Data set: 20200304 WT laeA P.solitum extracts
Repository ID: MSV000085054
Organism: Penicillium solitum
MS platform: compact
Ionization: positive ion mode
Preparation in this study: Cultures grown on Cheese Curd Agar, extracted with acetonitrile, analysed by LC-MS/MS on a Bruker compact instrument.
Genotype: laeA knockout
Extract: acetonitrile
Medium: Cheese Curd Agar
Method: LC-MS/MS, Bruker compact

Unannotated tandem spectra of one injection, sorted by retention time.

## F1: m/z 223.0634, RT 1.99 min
Peak | MZ | intensity
1 | 97.968 | 999
2 | 100.931 | 114
3 | 113.963 | 286
4 | 116.974 | 232
5 | 128.936 | 122
6 | 141.960 | 127
7 | 191.000 | 387
8 | 191.996 | 127
9 | 207.032 | 189
10 | 209.010 | 463

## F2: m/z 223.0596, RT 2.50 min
Peak | MZ | intensity
1 | 97.969 | 999
2 | 113.965 | 272
3 | 116.971 | 93
4 | 118.941 | 66
5 | 124.894 | 67
6 | 126.967 | 96
7 | 141.960 | 95
8 | 191.001 | 175
9 | 207.034 | 105
10 | 209.010 | 160

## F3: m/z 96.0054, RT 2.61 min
Peak | MZ | intensity
1 | 95.951 | 999
2 | 96.008 | 340

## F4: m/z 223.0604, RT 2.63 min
Peak | MZ | intensity
1 | 95.974 | 96
2 | 97.969 | 999
3 | 113.964 | 406
4 | 116.972 | 171
5 | 118.942 | 106
6 | 126.968 | 75
7 | 127.978 | 78
8 | 191.002 | 172
9 | 207.029 | 95
10 | 209.010 | 129

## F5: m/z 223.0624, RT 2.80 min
Peak | MZ | intensity
1 | 95.975 | 72
2 | 97.969 | 999
3 | 113.964 | 219
4 | 116.971 | 164
5 | 126.964 | 117
6 | 127.979 | 121
7 | 141.957 | 137
8 | 191.002 | 204
9 | 209.015 | 137
10 | 210.007 | 69

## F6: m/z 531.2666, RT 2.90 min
Peak | MZ | intensity
1 | 171.114 | 427
2 | 203.060 | 310
3 | 214.117 | 260
4 | 227.067 | 190
5 | 245.078 | 454
6 | 262.106 | 999
7 | 272.124 | 186
8 | 339.204 | 163
9 | 384.222 | 165
10 | 386.217 | 163

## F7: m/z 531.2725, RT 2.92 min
Peak | MZ | intensity
1 | 129.100 | 411
2 | 171.111 | 580
3 | 203.063 | 433
4 | 216.098 | 277
5 | 228.047 | 369
6 | 245.083 | 516
7 | 262.103 | 999
8 | 271.143 | 316
9 | 272.130 | 340
10 | 385.206 | 353

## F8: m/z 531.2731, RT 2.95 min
Peak | MZ | intensity
1 | 129.104 | 235
2 | 171.112 | 423
3 | 203.073 | 150
4 | 214.119 | 225
5 | 226.087 | 124
6 | 228.048 | 294
7 | 245.075 | 558
8 | 262.103 | 999
9 | 272.115 | 149
10 | 330.178 | 115

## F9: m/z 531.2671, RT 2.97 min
Peak | MZ | intensity
1 | 129.098 | 148
2 | 169.093 | 144
3 | 171.111 | 231
4 | 214.117 | 172
5 | 228.050 | 202
6 | 245.072 | 658
7 | 255.132 | 164
8 | 262.103 | 999
9 | 271.142 | 146
10 | 272.127 | 134

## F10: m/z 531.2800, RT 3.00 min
Peak | MZ | intensity
1 | 129.102 | 445
2 | 148.059 | 371
3 | 157.094 | 256
4 | 171.112 | 729
5 | 203.065 | 424
6 | 228.050 | 759
7 | 244.096 | 262
8 | 245.075 | 976
9 | 262.107 | 999
10 | 418.212 | 209

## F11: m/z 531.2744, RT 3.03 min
Peak | MZ | intensity
1 | 129.102 | 166
2 | 157.100 | 200
3 | 171.112 | 594
4 | 203.064 | 535
5 | 214.122 | 229
6 | 228.054 | 257
7 | 245.078 | 690
8 | 262.104 | 999
9 | 263.108 | 264
10 | 385.200 | 204

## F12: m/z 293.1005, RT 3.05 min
Peak | MZ | intensity
1 | 110.071 | 179
2 | 113.962 | 114
3 | 114.961 | 94
4 | 115.961 | 999
5 | 116.961 | 112
6 | 117.955 | 188
7 | 133.969 | 463
8 | 145.988 | 83
9 | 151.955 | 129
10 | 208.983 | 152

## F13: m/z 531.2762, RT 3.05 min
Peak | MZ | intensity
1 | 157.097 | 178
2 | 171.111 | 497
3 | 203.065 | 313
4 | 214.114 | 209
5 | 228.051 | 320
6 | 245.076 | 674
7 | 262.105 | 999
8 | 270.179 | 169
9 | 271.134 | 135
10 | 272.125 | 245

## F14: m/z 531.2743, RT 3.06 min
Peak | MZ | intensity
1 | 129.102 | 216
2 | 157.098 | 204
3 | 171.112 | 660
4 | 203.065 | 258
5 | 214.119 | 238
6 | 228.050 | 344
7 | 245.076 | 619
8 | 262.102 | 999
9 | 263.103 | 153
10 | 272.121 | 200

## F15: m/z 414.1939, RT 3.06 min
Peak | MZ | intensity
1 | 110.071 | 243
2 | 129.072 | 190
3 | 156.078 | 999
4 | 171.078 | 405
5 | 173.051 | 285
6 | 189.087 | 728
7 | 217.084 | 320
8 | 229.117 | 164
9 | 269.163 | 287
10 | 343.160 | 194

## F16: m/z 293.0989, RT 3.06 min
Peak | MZ | intensity
1 | 110.076 | 214
2 | 115.959 | 999
3 | 115.984 | 119
4 | 116.974 | 101
5 | 117.957 | 136
6 | 133.969 | 443
7 | 134.976 | 103
8 | 203.889 | 101
9 | 228.877 | 112
10 | 233.839 | 106

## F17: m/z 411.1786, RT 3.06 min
Peak | MZ | intensity
1 | 102.056 | 215
2 | 110.072 | 512
3 | 129.067 | 190
4 | 156.077 | 999
5 | 171.075 | 232
6 | 187.106 | 389
7 | 189.083 | 205
8 | 201.127 | 151
9 | 226.087 | 164
10 | 229.122 | 131

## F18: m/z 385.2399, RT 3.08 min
Peak | MZ | intensity
1 | 110.070 | 512
2 | 131.085 | 259
3 | 169.130 | 340
4 | 183.150 | 999
5 | 184.159 | 212
6 | 189.127 | 431
7 | 211.143 | 527
8 | 212.135 | 259
9 | 231.123 | 353
10 | 286.169 | 375

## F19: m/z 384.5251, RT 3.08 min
Peak | MZ | intensity
1 | 110.071 | 129
2 | 129.103 | 100
3 | 156.072 | 111
4 | 169.135 | 283
5 | 197.127 | 546
6 | 211.142 | 174
7 | 286.175 | 999
8 | 287.176 | 177
9 | 310.218 | 89
10 | 351.837 | 174

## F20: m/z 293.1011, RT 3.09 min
Peak | MZ | intensity
1 | 102.063 | 87
2 | 114.964 | 91
3 | 115.960 | 999
4 | 117.956 | 220
5 | 129.113 | 88
6 | 133.970 | 237
7 | 156.083 | 95
8 | 158.978 | 91
9 | 195.017 | 89
10 | 252.983 | 82

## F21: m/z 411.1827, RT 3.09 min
Peak | MZ | intensity
1 | 110.072 | 999
2 | 145.095 | 146
3 | 156.076 | 834
4 | 157.115 | 132
5 | 187.105 | 352
6 | 217.085 | 236
7 | 229.117 | 207
8 | 235.166 | 127
9 | 269.158 | 259
10 | 291.339 | 162

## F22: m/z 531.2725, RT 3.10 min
Peak | MZ | intensity
1 | 129.102 | 490
2 | 157.099 | 296
3 | 171.112 | 445
4 | 228.051 | 402
5 | 244.095 | 307
6 | 245.076 | 747
7 | 262.100 | 999
8 | 263.110 | 316
9 | 271.140 | 312
10 | 272.134 | 351

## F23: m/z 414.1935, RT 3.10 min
Peak | MZ | intensity
1 | 110.073 | 438
2 | 111.054 | 200
3 | 129.067 | 235
4 | 156.078 | 999
5 | 171.072 | 259
6 | 189.084 | 355
7 | 217.080 | 324
8 | 229.113 | 235
9 | 269.160 | 344
10 | 383.242 | 196

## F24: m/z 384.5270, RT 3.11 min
Peak | MZ | intensity
1 | 156.076 | 122
2 | 169.135 | 195
3 | 183.150 | 113
4 | 189.123 | 113
5 | 197.131 | 446
6 | 251.158 | 135
7 | 286.176 | 999
8 | 287.177 | 139
9 | 351.847 | 237
10 | 352.173 | 133

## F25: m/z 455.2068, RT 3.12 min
Peak | MZ | intensity
1 | 97.972 | 94
2 | 167.083 | 125
3 | 169.127 | 156
4 | 195.074 | 84
5 | 196.093 | 73
6 | 213.082 | 93
7 | 215.139 | 999
8 | 216.149 | 302
9 | 292.121 | 101
10 | 341.156 | 67

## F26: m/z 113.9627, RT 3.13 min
Peak | MZ | intensity
1 | 96.081 | 305
2 | 97.971 | 155
3 | 98.007 | 999
4 | 105.014 | 249
5 | 105.942 | 187
6 | 108.960 | 238
7 | 109.939 | 201
8 | 110.021 | 145
9 | 112.113 | 166
10 | 113.961 | 241

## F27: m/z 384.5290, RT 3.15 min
Peak | MZ | intensity
1 | 169.133 | 241
2 | 189.123 | 142
3 | 197.128 | 379
4 | 211.142 | 157
5 | 227.111 | 112
6 | 251.154 | 82
7 | 286.176 | 999
8 | 287.177 | 98
9 | 310.215 | 131
10 | 351.838 | 95

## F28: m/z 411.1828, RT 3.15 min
Peak | MZ | intensity
1 | 115.084 | 147
2 | 156.072 | 187
3 | 213.119 | 268
4 | 217.078 | 141
5 | 345.841 | 179
6 | 372.820 | 168
7 | 378.165 | 999
8 | 378.241 | 162
9 | 378.840 | 200
10 | 408.958 | 143

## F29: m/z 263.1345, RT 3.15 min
Peak | MZ | intensity
1 | 103.055 | 159
2 | 110.070 | 218
3 | 115.959 | 60
4 | 116.072 | 201
5 | 120.081 | 999
6 | 121.085 | 111
7 | 122.070 | 47
8 | 128.016 | 46
9 | 180.984 | 79
10 | 259.146 | 53

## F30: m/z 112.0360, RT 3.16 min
Peak | MZ | intensity
1 | 95.953 | 142
2 | 96.008 | 86
3 | 97.934 | 63
4 | 97.951 | 57
5 | 98.941 | 45
6 | 99.948 | 999
7 | 100.943 | 77
8 | 100.961 | 37
9 | 105.019 | 30
10 | 109.942 | 899

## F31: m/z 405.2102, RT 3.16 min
Peak | MZ | intensity
1 | 120.078 | 93
2 | 129.102 | 999
3 | 130.104 | 85
4 | 130.120 | 73
5 | 162.100 | 78
6 | 222.119 | 87
7 | 223.990 | 73
8 | 240.138 | 130
9 | 298.820 | 118
10 | 304.170 | 92

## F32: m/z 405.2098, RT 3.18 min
Peak | MZ | intensity
1 | 120.084 | 92
2 | 129.103 | 999
3 | 130.104 | 138
4 | 149.045 | 166
5 | 223.104 | 123
6 | 231.160 | 80
7 | 240.141 | 148
8 | 248.901 | 77
9 | 290.786 | 95
10 | 362.852 | 86

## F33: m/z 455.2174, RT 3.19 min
Peak | MZ | intensity
1 | 129.099 | 50
2 | 131.926 | 48
3 | 167.088 | 90
4 | 195.074 | 123
5 | 213.083 | 52
6 | 215.138 | 999
7 | 216.137 | 90
8 | 241.080 | 101
9 | 322.807 | 57
10 | 334.824 | 51

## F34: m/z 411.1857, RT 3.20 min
Peak | MZ | intensity
1 | 102.057 | 108
2 | 115.088 | 107
3 | 156.080 | 182
4 | 213.125 | 149
5 | 244.129 | 101
6 | 345.844 | 115
7 | 378.160 | 999
8 | 378.218 | 165
9 | 378.831 | 383
10 | 380.876 | 100

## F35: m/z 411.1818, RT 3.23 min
Peak | MZ | intensity
1 | 156.074 | 193
2 | 169.128 | 86
3 | 197.122 | 114
4 | 213.122 | 126
5 | 266.126 | 77
6 | 378.160 | 999
7 | 378.825 | 226
8 | 378.856 | 97
9 | 379.188 | 112
10 | 382.869 | 73

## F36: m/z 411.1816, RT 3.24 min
Peak | MZ | intensity
1 | 156.076 | 120
2 | 169.135 | 84
3 | 212.108 | 70
4 | 213.124 | 72
5 | 345.836 | 89
6 | 372.822 | 61
7 | 377.704 | 61
8 | 378.160 | 999
9 | 378.839 | 125
10 | 411.186 | 133

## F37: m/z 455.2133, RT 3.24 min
Peak | MZ | intensity
1 | 116.068 | 67
2 | 116.079 | 70
3 | 169.133 | 123
4 | 181.089 | 64
5 | 195.077 | 133
6 | 209.088 | 67
7 | 215.140 | 999
8 | 216.138 | 269
9 | 235.119 | 86
10 | 241.082 | 67

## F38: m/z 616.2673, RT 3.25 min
Peak | MZ | intensity
1 | 156.076 | 226
2 | 517.752 | 395
3 | 518.260 | 178
4 | 518.760 | 165
5 | 566.738 | 360
6 | 567.241 | 179
7 | 567.289 | 999
8 | 567.804 | 285
9 | 568.309 | 161
10 | 614.339 | 165

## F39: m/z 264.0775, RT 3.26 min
Peak | MZ | intensity
1 | 103.055 | 150
2 | 110.066 | 44
3 | 110.975 | 30
4 | 116.072 | 220
5 | 120.080 | 999
6 | 121.084 | 61
7 | 130.070 | 31
8 | 159.094 | 36
9 | 164.981 | 31
10 | 197.032 | 34

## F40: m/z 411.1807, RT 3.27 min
Peak | MZ | intensity
1 | 102.056 | 74
2 | 156.078 | 180
3 | 212.111 | 105
4 | 213.123 | 60
5 | 345.838 | 116
6 | 377.692 | 78
7 | 378.162 | 999
8 | 378.227 | 70
9 | 378.835 | 209
10 | 379.111 | 63

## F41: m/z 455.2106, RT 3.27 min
Peak | MZ | intensity
1 | 101.071 | 104
2 | 116.070 | 164
3 | 169.138 | 145
4 | 181.094 | 133
5 | 197.167 | 70
6 | 209.091 | 84
7 | 215.140 | 999
8 | 216.138 | 98
9 | 235.112 | 77
10 | 363.194 | 73

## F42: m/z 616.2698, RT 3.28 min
Peak | MZ | intensity
1 | 156.077 | 166
2 | 469.229 | 84
3 | 517.750 | 208
4 | 518.254 | 179
5 | 566.740 | 499
6 | 567.283 | 436
7 | 567.782 | 240
8 | 567.881 | 81
9 | 568.283 | 87
10 | 616.275 | 999

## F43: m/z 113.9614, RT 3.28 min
Peak | MZ | intensity
1 | 95.079 | 233
2 | 96.008 | 444
3 | 96.084 | 169
4 | 98.007 | 999
5 | 99.006 | 237
6 | 100.946 | 377
7 | 107.010 | 385
8 | 110.933 | 191
9 | 111.972 | 207
10 | 112.110 | 199

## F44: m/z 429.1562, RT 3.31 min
Peak | MZ | intensity
1 | 156.075 | 555
2 | 185.117 | 649
3 | 203.129 | 357
4 | 363.816 | 380
5 | 390.815 | 410
6 | 391.167 | 350
7 | 396.131 | 605
8 | 396.828 | 999
9 | 396.881 | 203
10 | 397.174 | 432

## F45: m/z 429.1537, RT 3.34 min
Peak | MZ | intensity
1 | 156.077 | 354
2 | 185.116 | 234
3 | 212.106 | 213
4 | 363.807 | 387
5 | 364.146 | 220
6 | 390.826 | 231
7 | 396.132 | 345
8 | 396.833 | 999
9 | 397.169 | 335
10 | 429.157 | 209

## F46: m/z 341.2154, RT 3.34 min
Peak | MZ | intensity
1 | 129.101 | 305
2 | 157.099 | 245
3 | 169.133 | 999
4 | 197.129 | 314
5 | 198.123 | 238
6 | 199.106 | 184
7 | 226.119 | 382
8 | 257.162 | 234
9 | 258.142 | 566
10 | 275.190 | 361

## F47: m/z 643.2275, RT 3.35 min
Peak | MZ | intensity
1 | 156.080 | 547
2 | 397.870 | 304
3 | 496.166 | 265
4 | 536.287 | 402
5 | 564.952 | 251
6 | 585.235 | 614
7 | 585.736 | 558
8 | 594.260 | 699
9 | 594.747 | 999
10 | 621.256 | 367

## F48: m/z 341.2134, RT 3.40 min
Peak | MZ | intensity
1 | 129.102 | 391
2 | 169.132 | 999
3 | 197.130 | 320
4 | 198.124 | 440
5 | 226.121 | 858
6 | 227.129 | 176
7 | 257.156 | 293
8 | 258.144 | 508
9 | 275.173 | 520
10 | 337.188 | 203

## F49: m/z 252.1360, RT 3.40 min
Peak | MZ | intensity
1 | 95.049 | 182
2 | 113.061 | 593
3 | 114.057 | 289
4 | 115.959 | 508
5 | 116.070 | 438
6 | 116.965 | 84
7 | 128.070 | 999
8 | 129.072 | 68
9 | 131.082 | 215
10 | 133.970 | 219

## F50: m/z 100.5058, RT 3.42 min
Peak | MZ | intensity
1 | 97.937 | 500
2 | 98.983 | 999

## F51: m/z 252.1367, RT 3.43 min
Peak | MZ | intensity
1 | 95.053 | 296
2 | 97.068 | 132
3 | 110.071 | 255
4 | 113.061 | 558
5 | 115.958 | 999
6 | 116.071 | 141
7 | 128.070 | 589
8 | 150.055 | 146
9 | 195.112 | 155
10 | 216.886 | 141

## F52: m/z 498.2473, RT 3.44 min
Peak | MZ | intensity
1 | 127.089 | 321
2 | 129.104 | 68
3 | 139.083 | 72
4 | 155.084 | 611
5 | 231.098 | 999
6 | 232.098 | 77
7 | 240.172 | 110
8 | 268.163 | 147
9 | 354.781 | 73
10 | 362.060 | 68

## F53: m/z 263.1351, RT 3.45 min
Peak | MZ | intensity
1 | 103.057 | 105
2 | 110.072 | 58
3 | 116.071 | 200
4 | 118.070 | 38
5 | 120.080 | 999
6 | 121.083 | 111
7 | 133.107 | 38
8 | 141.966 | 35
9 | 149.015 | 35
10 | 225.833 | 39

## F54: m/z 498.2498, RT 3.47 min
Peak | MZ | intensity
1 | 127.089 | 222
2 | 127.125 | 68
3 | 155.081 | 712
4 | 231.097 | 999
5 | 240.176 | 75
6 | 312.678 | 60
7 | 336.938 | 88
8 | 352.199 | 62
9 | 363.250 | 79
10 | 412.207 | 65

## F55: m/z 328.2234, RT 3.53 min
Peak | MZ | intensity
1 | 110.072 | 162
2 | 116.068 | 192
3 | 172.859 | 312
4 | 172.876 | 204
5 | 188.879 | 221
6 | 190.869 | 999
7 | 200.867 | 514
8 | 202.879 | 213
9 | 208.883 | 519
10 | 218.872 | 171

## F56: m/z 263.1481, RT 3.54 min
Peak | MZ | intensity
1 | 103.053 | 90
2 | 110.068 | 42
3 | 116.071 | 324
4 | 120.081 | 999
5 | 121.085 | 81
6 | 144.914 | 27
7 | 191.013 | 31
8 | 207.030 | 168
9 | 209.011 | 27
10 | 225.040 | 176

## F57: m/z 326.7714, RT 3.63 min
Peak | MZ | intensity
1 | 120.082 | 368
2 | 183.151 | 205
3 | 229.160 | 185
4 | 244.865 | 196
5 | 246.862 | 999
6 | 264.874 | 697
7 | 282.885 | 382
8 | 285.282 | 660
9 | 286.275 | 226
10 | 303.286 | 176

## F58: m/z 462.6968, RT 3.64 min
Peak | MZ | intensity
1 | 101.069 | 391
2 | 106.050 | 999
3 | 120.080 | 984
4 | 181.096 | 345
5 | 199.075 | 436
6 | 209.092 | 979
7 | 217.084 | 979
8 | 249.118 | 347
9 | 304.111 | 525
10 | 439.205 | 375

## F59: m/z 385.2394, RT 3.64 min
Peak | MZ | intensity
1 | 110.071 | 400
2 | 112.084 | 104
3 | 127.087 | 999
4 | 128.086 | 91
5 | 129.102 | 110
6 | 155.082 | 665
7 | 183.147 | 176
8 | 231.134 | 178
9 | 254.160 | 76
10 | 294.692 | 127

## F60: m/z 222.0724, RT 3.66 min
Peak | MZ | intensity
1 | 95.974 | 102
2 | 97.968 | 999
3 | 113.963 | 349
4 | 130.061 | 127
5 | 189.022 | 170
6 | 191.001 | 737
7 | 191.997 | 121
8 | 192.998 | 107
9 | 207.033 | 321
10 | 209.012 | 940

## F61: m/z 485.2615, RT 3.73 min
Peak | MZ | intensity
1 | 95.048 | 113
2 | 113.059 | 999
3 | 120.080 | 149
4 | 124.039 | 95
5 | 129.100 | 95
6 | 129.113 | 117
7 | 243.143 | 210
8 | 244.142 | 105
9 | 296.851 | 107
10 | 422.761 | 106

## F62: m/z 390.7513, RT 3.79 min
Peak | MZ | intensity
1 | 129.105 | 112
2 | 169.133 | 307
3 | 185.165 | 688
4 | 197.127 | 112
5 | 213.161 | 126
6 | 226.118 | 278
7 | 258.145 | 112
8 | 275.168 | 129
9 | 372.224 | 999
10 | 373.224 | 208

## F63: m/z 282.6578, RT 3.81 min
Peak | MZ | intensity
1 | 97.063 | 189
2 | 97.104 | 174
3 | 110.072 | 276
4 | 112.084 | 130
5 | 116.070 | 285
6 | 120.082 | 999
7 | 121.088 | 112
8 | 132.955 | 126
9 | 175.118 | 254
10 | 208.872 | 112

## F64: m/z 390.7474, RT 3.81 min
Peak | MZ | intensity
1 | 115.088 | 106
2 | 169.133 | 297
3 | 185.165 | 434
4 | 186.171 | 100
5 | 198.133 | 150
6 | 226.118 | 338
7 | 258.141 | 139
8 | 275.172 | 121
9 | 372.225 | 999
10 | 373.231 | 259

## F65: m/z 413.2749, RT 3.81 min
Peak | MZ | intensity
1 | 102.055 | 53
2 | 110.070 | 83
3 | 141.097 | 62
4 | 156.078 | 56
5 | 169.131 | 999
6 | 170.137 | 73
7 | 171.148 | 130
8 | 197.128 | 528
9 | 198.134 | 53
10 | 217.154 | 85

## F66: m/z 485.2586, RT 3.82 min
Peak | MZ | intensity
1 | 95.049 | 148
2 | 113.059 | 999
3 | 120.085 | 126
4 | 131.081 | 144
5 | 245.108 | 134
6 | 292.924 | 120
7 | 296.156 | 126
8 | 315.672 | 136
9 | 317.841 | 155
10 | 408.725 | 146

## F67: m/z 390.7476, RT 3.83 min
Peak | MZ | intensity
1 | 169.133 | 205
2 | 185.164 | 560
3 | 186.166 | 88
4 | 197.130 | 150
5 | 198.124 | 124
6 | 213.160 | 99
7 | 226.120 | 310
8 | 337.185 | 85
9 | 372.223 | 999
10 | 373.229 | 212

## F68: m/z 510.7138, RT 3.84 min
Peak | MZ | intensity
1 | 102.055 | 407
2 | 147.113 | 386
3 | 244.131 | 354
4 | 248.167 | 395
5 | 254.126 | 340
6 | 282.105 | 471
7 | 395.227 | 999
8 | 411.156 | 407
9 | 452.732 | 404
10 | 494.294 | 374

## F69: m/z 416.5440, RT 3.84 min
Peak | MZ | intensity
1 | 185.164 | 999
2 | 186.163 | 200
3 | 197.128 | 323
4 | 198.132 | 153
5 | 213.154 | 498
6 | 215.140 | 118
7 | 320.929 | 118
8 | 345.827 | 188
9 | 375.888 | 133
10 | 379.863 | 157

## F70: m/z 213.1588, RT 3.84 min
Peak | MZ | intensity
1 | 97.965 | 75
2 | 109.110 | 80
3 | 110.075 | 156
4 | 120.908 | 71
5 | 122.926 | 74
6 | 124.967 | 70
7 | 126.964 | 114
8 | 131.929 | 999
9 | 133.928 | 188
10 | 149.939 | 556

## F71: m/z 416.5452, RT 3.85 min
Peak | MZ | intensity
1 | 169.133 | 160
2 | 185.166 | 999
3 | 197.131 | 310
4 | 213.172 | 368
5 | 218.155 | 160
6 | 297.190 | 165
7 | 337.195 | 160
8 | 345.831 | 320
9 | 361.201 | 181
10 | 414.276 | 264

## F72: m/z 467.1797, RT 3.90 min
Peak | MZ | intensity
1 | 156.081 | 209
2 | 185.162 | 999
3 | 213.160 | 335
4 | 363.813 | 193
5 | 408.084 | 292
6 | 426.098 | 327
7 | 434.192 | 148
8 | 439.168 | 132
9 | 443.130 | 135
10 | 444.115 | 231

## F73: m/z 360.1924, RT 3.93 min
Peak | MZ | intensity
1 | 115.084 | 129
2 | 116.069 | 292
3 | 120.080 | 999
4 | 129.100 | 122
5 | 132.102 | 185
6 | 136.055 | 122
7 | 148.076 | 137
8 | 176.980 | 118
9 | 217.135 | 460
10 | 247.124 | 127

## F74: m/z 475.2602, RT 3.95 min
Peak | MZ | intensity
1 | 116.071 | 287
2 | 136.072 | 416
3 | 167.080 | 150
4 | 169.131 | 576
5 | 197.132 | 508
6 | 233.128 | 999
7 | 261.123 | 699
8 | 262.116 | 195
9 | 279.129 | 200
10 | 318.784 | 170

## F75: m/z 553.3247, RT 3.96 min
Peak | MZ | intensity
1 | 110.073 | 143
2 | 183.148 | 346
3 | 211.147 | 397
4 | 213.128 | 249
5 | 244.129 | 999
6 | 245.132 | 206
7 | 292.196 | 112
8 | 393.248 | 125
9 | 436.313 | 104
10 | 448.139 | 91

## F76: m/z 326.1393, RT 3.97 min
Peak | MZ | intensity
1 | 202.873 | 210
2 | 245.862 | 243
3 | 246.861 | 999
4 | 264.879 | 570
5 | 267.272 | 256
6 | 282.876 | 265
7 | 285.279 | 702
8 | 285.320 | 221
9 | 286.281 | 398
10 | 303.288 | 212

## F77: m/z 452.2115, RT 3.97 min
Peak | MZ | intensity
1 | 110.072 | 204
2 | 115.086 | 258
3 | 130.049 | 173
4 | 156.077 | 419
5 | 185.163 | 999
6 | 186.166 | 291
7 | 213.085 | 178
8 | 213.162 | 197
9 | 214.164 | 208
10 | 378.819 | 197

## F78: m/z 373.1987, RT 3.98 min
Peak | MZ | intensity
1 | 95.049 | 441
2 | 113.059 | 711
3 | 114.056 | 528
4 | 116.067 | 647
5 | 128.070 | 764
6 | 131.081 | 538
7 | 243.130 | 999
8 | 244.133 | 188
9 | 267.002 | 201
10 | 293.904 | 214

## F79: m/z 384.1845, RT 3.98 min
Peak | MZ | intensity
1 | 116.071 | 77
2 | 127.085 | 286
3 | 128.085 | 23
4 | 129.100 | 34
5 | 155.081 | 999
6 | 156.086 | 59
7 | 215.144 | 28
8 | 229.157 | 32
9 | 240.169 | 134
10 | 268.163 | 130

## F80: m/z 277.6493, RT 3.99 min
Peak | MZ | intensity
1 | 97.065 | 88
2 | 103.057 | 129
3 | 110.071 | 259
4 | 115.983 | 121
5 | 120.079 | 999
6 | 152.966 | 127
7 | 188.919 | 109
8 | 193.917 | 91
9 | 214.961 | 118
10 | 238.827 | 93

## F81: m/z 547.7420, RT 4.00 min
Peak | MZ | intensity
1 | 197.127 | 123
2 | 449.233 | 240
3 | 449.723 | 187
4 | 491.200 | 133
5 | 498.216 | 999
6 | 498.711 | 568
7 | 498.761 | 494
8 | 499.226 | 191
9 | 499.255 | 160
10 | 547.746 | 974

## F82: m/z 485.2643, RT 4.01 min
Peak | MZ | intensity
1 | 185.166 | 270
2 | 199.124 | 112
3 | 217.116 | 999
4 | 217.170 | 104
5 | 218.122 | 115
6 | 244.124 | 92
7 | 245.120 | 227
8 | 270.167 | 175
9 | 272.135 | 233
10 | 442.232 | 137

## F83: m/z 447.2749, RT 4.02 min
Peak | MZ | intensity
1 | 110.071 | 538
2 | 112.090 | 154
3 | 115.089 | 165
4 | 129.101 | 209
5 | 156.076 | 999
6 | 167.084 | 165
7 | 185.164 | 745
8 | 211.071 | 159
9 | 227.115 | 161
10 | 269.159 | 144

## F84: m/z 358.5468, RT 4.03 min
Peak | MZ | intensity
1 | 116.070 | 250
2 | 120.078 | 90
3 | 136.077 | 100
4 | 165.053 | 103
5 | 217.133 | 999
6 | 218.134 | 117
7 | 245.127 | 619
8 | 263.141 | 405
9 | 279.134 | 93
10 | 332.698 | 94

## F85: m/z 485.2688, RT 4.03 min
Peak | MZ | intensity
1 | 185.163 | 127
2 | 199.107 | 99
3 | 217.118 | 999
4 | 218.123 | 122
5 | 244.137 | 91
6 | 247.107 | 91
7 | 272.136 | 195
8 | 318.161 | 122
9 | 319.162 | 82
10 | 442.241 | 88

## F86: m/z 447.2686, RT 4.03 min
Peak | MZ | intensity
1 | 110.072 | 911
2 | 112.084 | 229
3 | 113.074 | 211
4 | 115.087 | 251
5 | 116.070 | 282
6 | 129.102 | 284
7 | 156.076 | 905
8 | 167.078 | 246
9 | 185.166 | 999
10 | 269.160 | 270

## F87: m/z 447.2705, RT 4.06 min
Peak | MZ | intensity
1 | 116.069 | 258
2 | 156.074 | 223
3 | 185.165 | 999
4 | 212.098 | 101
5 | 213.083 | 147
6 | 213.158 | 189
7 | 345.831 | 113
8 | 375.743 | 204
9 | 376.246 | 140
10 | 403.689 | 102

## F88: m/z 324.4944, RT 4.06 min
Peak | MZ | intensity
1 | 110.072 | 999
2 | 117.941 | 111
3 | 120.080 | 387
4 | 129.102 | 162
5 | 166.060 | 108
6 | 188.879 | 106
7 | 207.126 | 351
8 | 217.109 | 132
9 | 228.041 | 109
10 | 235.114 | 260

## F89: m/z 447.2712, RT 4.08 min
Peak | MZ | intensity
1 | 110.072 | 164
2 | 116.070 | 556
3 | 156.075 | 355
4 | 185.165 | 999
5 | 213.090 | 154
6 | 213.158 | 244
7 | 340.201 | 125
8 | 353.160 | 121
9 | 375.743 | 192
10 | 389.747 | 167

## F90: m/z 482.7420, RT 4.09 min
Peak | MZ | intensity
1 | 110.073 | 171
2 | 147.075 | 262
3 | 185.161 | 117
4 | 213.120 | 156
5 | 217.120 | 204
6 | 227.110 | 144
7 | 244.128 | 999
8 | 244.168 | 147
9 | 245.113 | 411
10 | 453.211 | 139

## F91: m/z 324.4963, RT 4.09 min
Peak | MZ | intensity
1 | 110.073 | 758
2 | 120.080 | 999
3 | 129.101 | 154
4 | 166.084 | 412
5 | 207.122 | 192
6 | 235.121 | 487
7 | 280.893 | 175
8 | 285.276 | 423
9 | 290.150 | 212
10 | 304.141 | 178

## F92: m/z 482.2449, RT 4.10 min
Peak | MZ | intensity
1 | 147.079 | 213
2 | 155.083 | 182
3 | 213.126 | 232
4 | 217.123 | 261
5 | 244.127 | 999
6 | 245.110 | 692
7 | 295.135 | 199
8 | 352.662 | 280
9 | 362.134 | 292
10 | 374.766 | 206

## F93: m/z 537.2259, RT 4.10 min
Peak | MZ | intensity
1 | 157.096 | 346
2 | 185.090 | 331
3 | 221.132 | 894
4 | 245.103 | 162
5 | 249.123 | 604
6 | 253.116 | 627
7 | 350.170 | 253
8 | 358.184 | 999
9 | 371.374 | 162
10 | 519.210 | 239

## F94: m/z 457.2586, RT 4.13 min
Peak | MZ | intensity
1 | 102.055 | 192
2 | 120.085 | 112
3 | 129.102 | 236
4 | 169.136 | 448
5 | 181.095 | 999
6 | 197.128 | 330
7 | 199.105 | 329
8 | 209.093 | 703
9 | 210.092 | 197
10 | 231.192 | 122

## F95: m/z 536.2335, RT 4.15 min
Peak | MZ | intensity
1 | 157.096 | 374
2 | 159.078 | 140
3 | 173.129 | 146
4 | 185.092 | 999
5 | 253.116 | 335
6 | 254.124 | 166
7 | 284.120 | 174
8 | 350.164 | 447
9 | 351.173 | 191
10 | 390.158 | 144

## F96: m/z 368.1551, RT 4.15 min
Peak | MZ | intensity
1 | 110.071 | 302
2 | 130.066 | 265
3 | 132.081 | 292
4 | 136.075 | 270
5 | 144.080 | 351
6 | 159.092 | 999
7 | 160.092 | 272
8 | 162.058 | 247
9 | 235.117 | 203
10 | 354.163 | 139

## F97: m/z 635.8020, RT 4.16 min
Peak | MZ | intensity
1 | 147.078 | 295
2 | 244.095 | 260
3 | 261.121 | 456
4 | 262.114 | 333
5 | 517.745 | 399
6 | 517.774 | 346
7 | 518.254 | 548
8 | 566.748 | 999
9 | 567.256 | 628
10 | 616.280 | 639

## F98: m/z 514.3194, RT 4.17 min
Peak | MZ | intensity
1 | 156.080 | 192
2 | 169.131 | 603
3 | 171.115 | 617
4 | 197.126 | 609
5 | 199.104 | 999
6 | 296.191 | 200
7 | 298.185 | 671
8 | 299.172 | 225
9 | 397.248 | 200
10 | 435.919 | 200

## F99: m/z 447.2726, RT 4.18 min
Peak | MZ | intensity
1 | 116.070 | 999
2 | 117.073 | 80
3 | 129.104 | 131
4 | 185.164 | 121
5 | 319.207 | 75
6 | 324.194 | 127
7 | 375.747 | 409
8 | 376.247 | 161
9 | 389.750 | 165
10 | 447.279 | 135

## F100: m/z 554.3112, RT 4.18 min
Peak | MZ | intensity
1 | 169.135 | 46
2 | 183.148 | 249
3 | 197.127 | 79
4 | 211.144 | 454
5 | 212.144 | 80
6 | 244.124 | 47
7 | 245.111 | 999
8 | 246.125 | 92
9 | 310.208 | 60
10 | 344.180 | 50
